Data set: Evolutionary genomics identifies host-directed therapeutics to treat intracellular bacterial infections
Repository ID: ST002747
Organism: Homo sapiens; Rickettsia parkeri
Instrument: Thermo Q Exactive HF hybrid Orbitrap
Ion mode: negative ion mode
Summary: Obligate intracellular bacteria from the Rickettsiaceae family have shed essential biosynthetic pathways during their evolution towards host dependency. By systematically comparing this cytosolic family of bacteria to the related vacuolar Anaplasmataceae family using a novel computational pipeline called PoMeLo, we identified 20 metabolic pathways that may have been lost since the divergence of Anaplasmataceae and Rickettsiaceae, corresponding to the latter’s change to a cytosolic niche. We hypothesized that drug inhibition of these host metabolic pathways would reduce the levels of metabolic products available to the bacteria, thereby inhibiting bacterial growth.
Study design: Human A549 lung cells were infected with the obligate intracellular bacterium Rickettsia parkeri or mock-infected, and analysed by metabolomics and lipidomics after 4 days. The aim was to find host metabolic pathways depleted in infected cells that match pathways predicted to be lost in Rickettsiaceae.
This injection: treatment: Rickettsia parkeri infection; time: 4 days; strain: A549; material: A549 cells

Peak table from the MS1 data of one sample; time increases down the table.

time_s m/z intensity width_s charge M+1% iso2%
313 888.6730 2.7e6 4 - - -
313 716.5243 2.2e6 4 1 52 -
314 888.0468 3.0e6 4 1 49 -
315 568.4948 6.3e6 4 1 34 9
315 554.4793 3.4e6 4 1 45 -
315 762.5085 2.8e6 4 1 57 -
316 840.5765 8.0e6 5 1 50 16
317 763.5978 7.3e6 5 1 47 13
317 749.5825 3.9e6 4 1 58 13
318 720.4983 2.9e7 4 1 44 11
318 662.4773 1.8e6 4 1 47 -
318 812.5458 4.1e7 4 1 54 14
318 838.5611 1.3e7 4 1 48 -
318 789.5268 4.0e6 2 - - -
318 774.5319 2.8e6 4 1 55 -
318 1548.1196 2.6e6 9 - - -
318 810.5301 2.3e6 4 1 44 -
318 800.5489 2.1e6 5 1 60 -
319 790.5612 1.0e8 5 1 48 14
319 776.5459 6.1e7 5 1 46 14
319 760.5147 1.1e7 5 1 46 -
319 738.5091 1.0e7 4 1 42 15
319 786.5304 1.0e7 4 1 48 -
319 746.5113 8.6e6 3 1 49 12
319 1522.1041 3.2e6 3 1 93 56
319 716.5230 2.9e6 4 - - -
319 1508.0898 2.1e6 4 1 82 45
320 863.5667 6.0e7 4 1 51 14
320 773.5466 1.0e7 4 1 29 -
320 826.5613 6.6e6 8 1 44 -
320 758.5799 4.2e6 4 1 40 11
320 866.5929 4.0e6 6 1 45 14
320 852.5774 2.6e6 6 1 52 -
320 1549.1242 2.3e6 6 - - -
322 580.4950 4.1e6 4 1 41 13
322 594.5109 6.9e6 4 1 45 10
322 816.5772 5.4e7 10 1 49 15
322 802.5615 3.2e7 11 1 52 -
322 597.4854 2.1e6 4 1 30 -
323 788.5460 2.1e8 5 1 48 -
323 901.5826 2.7e7 5 1 59 18
323 688.4930 1.5e7 4 1 42 10
323 799.5615 6.3e6 9 1 49 -
323 875.5664 5.3e6 11 - - -
324 1546.1058 2.4e6 4 1 108 -
325 748.5515 2.7e6 4 1 30 -
326 738.5092 2.0e7 5 1 44 13
326 636.2781 1.1e7 4 1 28 7
327 889.5825 3.4e7 6 1 52 17
327 842.5929 1.3e7 15 1 51 17
327 828.5769 8.2e6 15 1 50 -
327 778.5609 2.3e6 4 1 42 11
327 850.5979 1.9e6 4 1 55 -
328 775.5499 1.6e7 6 1 56 -
328 716.5154 2.9e6 11 - - -
329 492.3621 1.9e6 24 1 27 -
330 764.5246 3.6e7 5 1 48 13
330 736.5513 4.9e6 4 1 47 10
330 594.5111 2.7e6 6 - - -
330 580.4953 1.9e6 5 1 36 -
331 750.5665 8.5e6 4 1 43 10
331 811.6211 2.3e6 4 1 44 15
333 804.5762 7.7e6 5 1 45 16
333 824.5826 3.7e6 4 1 63 -
333 810.5667 2.1e6 4 1 49 -
333 746.5143 5.7e7 4 1 47 13
333 714.5090 2.5e7 11 1 44 -
333 901.5826 2.1e6 5 1 46 -
334 696.4983 1.9e7 4 1 43 11
334 873.5879 1.8e6 4 - - -
335 367.3580 1.3e7 4 1 30 4
335 393.3739 1.2e7 5 1 28 5
336 814.5611 1.2e7 11 1 52 -
336 772.5297 1.1e7 5 1 51 -
336 774.5676 8.8e6 5 1 47 -
336 850.5982 2.1e6 6 1 53 -
336 760.5499 5.7e6 4 1 45 -
336 582.5108 3.6e6 4 1 46 10
337 568.4950 2.1e6 4 1 40 13
338 830.5922 4.6e6 8 1 41 13
338 854.5913 2.3e6 6 - - -
338 869.6123 1.9e6 6 1 35 8
338 826.5985 1.0e7 4 1 50 5
338 812.5827 6.9e6 4 1 52 -
340 800.5829 2.8e6 10 1 48 -
341 852.6137 5.1e6 5 1 52 -
341 838.5982 3.2e6 5 1 47 -
341 759.5669 2.6e6 5 - - -
342 915.5984 3.0e7 5 1 56 18
342 762.5666 2.0e7 5 1 46 13
342 776.5821 3.2e7 5 1 47 12
342 672.4984 1.6e7 5 - - -
343 1440.0805 3.6e6 3 1 79 45
344 722.5142 2.2e8 5 1 46 12
344 1446.0328 5.4e6 4 1 92 43
345 802.5979 9.7e6 6 1 44 10
346 840.5768 8.0e6 8 1 50 -
346 788.5827 5.2e6 6 1 35 -
346 752.5234 2.7e6 5 1 51 -
346 1456.0740 2.5e6 3 1 108 38
347 792.5773 4.3e7 4 1 49 11
347 778.5618 2.6e7 4 1 46 13
347 775.5658 4.9e6 5 - - -
347 868.6086 4.2e6 6 - - -
347 774.5694 4.1e6 5 - - -
348 516.4059 3.8e6 4 1 36 7
348 473.3999 5.1e7 4 1 35 7
348 519.4056 8.4e6 4 1 35 8
348 854.5919 2.4e6 8 1 59 -
348 533.4218 1.8e6 4 1 38 -
350 748.5296 1.1e8 7 1 48 -
350 672.4984 3.2e7 4 1 37 14
351 702.5077 3.6e6 4 1 46 8
351 915.5982 2.0e6 5 1 67 19
351 818.5931 1.8e8 6 1 49 14
351 804.5775 9.8e7 6 1 49 14
351 724.5293 7.6e7 4 1 43 11
351 801.5781 1.9e7 5 - - -
351 1578.1679 8.6e6 4 1 89 51
351 803.5838 2.8e6 4 - - -
352 1564.1529 4.9e6 5 1 88 47
352 778.5380 3.7e6 4 1 57 17
352 714.5087 2.5e6 4 1 60 -
353 698.5140 1.3e8 4 1 43 13
353 710.5140 3.7e7 4 1 46 12
353 750.5423 2.8e7 5 1 44 10
353 728.5245 8.8e6 5 1 39 12
353 802.5832 7.9e6 5 - - -
353 760.5301 6.6e6 3 1 53 17
353 744.5552 2.8e6 6 1 43 -
353 821.6025 5.3e6 6 - - -
354 790.5407 3.6e7 4 1 49 14
354 301.7912 3.6e6 4 - - -
354 740.5248 5.2e7 5 1 45 12
354 1590.1677 2.0e6 4 1 97 60
355 1236.0249 2.4e6 3 1 89 45
355 1278.0352 2.1e6 3 1 73 36
356 736.5299 8.0e6 5 1 47 12
356 868.6087 3.6e6 5 1 56 -
356 572.4819 2.5e6 5 1 36 32
357 844.6085 7.9e7 6 1 51 14
357 830.5931 4.6e7 7 1 49 14
357 774.5444 5.2e6 9 1 53 15
357 827.5942 6.2e6 7 - - -
358 596.5266 8.6e7 5 1 40 9
358 582.5109 4.9e7 5 1 39 9
358 579.5112 1.9e7 5 1 38 9
358 536.5051 1.5e7 5 1 38 8
358 690.5087 6.0e6 5 1 38 10
358 828.6084 3.0e6 8 1 47 -
358 802.6004 2.2e6 5 1 49 -
358 599.5011 3.3e6 6 1 43 -
358 650.4982 1.9e6 5 1 40 -
360 726.5364 1.9e6 7 - - -
362 816.5770 4.9e6 6 1 51 -
362 826.5986 2.5e6 5 - - -
362 716.5248 7.9e7 5 1 43 11
362 870.6243 5.5e6 8 1 52 19
362 856.6076 3.3e6 7 1 54 -
364 843.5959 2.9e6 13 - - -
364 1484.0713 2.3e6 4 1 85 55
364 563.3418 2.1e6 4 1 45 -
366 776.5826 5.6e6 5 1 48 -
366 766.5403 1.9e8 5 1 48 13
366 842.5925 5.6e6 12 - - -
366 1534.0850 4.3e6 4 1 90 49
366 762.5690 3.5e6 5 1 50 -
366 1510.0855 2.9e6 4 1 93 51
367 742.5406 6.0e7 8 1 46 12
367 664.3097 1.6e7 4 1 31 7
369 621.4744 3.2e6 5 1 42 -
369 828.6142 6.3e6 10 1 51 -
369 792.5555 3.8e6 8 1 52 17
369 607.4585 2.5e6 5 1 42 -
370 802.5982 1.5e7 5 1 52 -
370 788.5823 9.2e6 5 1 49 -
370 814.5982 4.2e6 10 1 46 -
370 595.5427 6.9e6 6 1 41 8
370 582.5306 2.2e6 6 1 27 -
370 854.6290 2.8e6 6 1 55 -
371 581.5268 5.8e6 6 - - -
372 778.5980 2.3e7 5 1 48 14
372 764.5824 1.5e7 5 1 46 12
372 598.5421 6.7e6 5 1 45 8
372 584.5265 4.2e6 5 1 39 13
372 761.5826 2.0e6 5 1 44 -
373 774.5454 2.1e7 5 1 53 -
373 852.6138 1.8e6 5 1 70 -
374 724.5300 1.0e8 5 1 48 12
375 1470.1289 1.9e6 4 1 94 51
376 787.5986 5.4e6 4 1 48 8
376 804.6139 4.9e7 6 1 49 14
376 790.5982 3.2e7 6 1 47 13
376 754.5399 3.3e6 5 1 49 -
376 858.6235 1.8e6 9 - - -
380 854.6295 3.3e6 5 1 56 -
380 830.6297 1.3e7 6 1 55 16
380 816.6141 8.7e6 6 1 53 13
380 1263.8306 2.7e6 5 - - -
380 840.6143 2.1e6 5 1 62 -
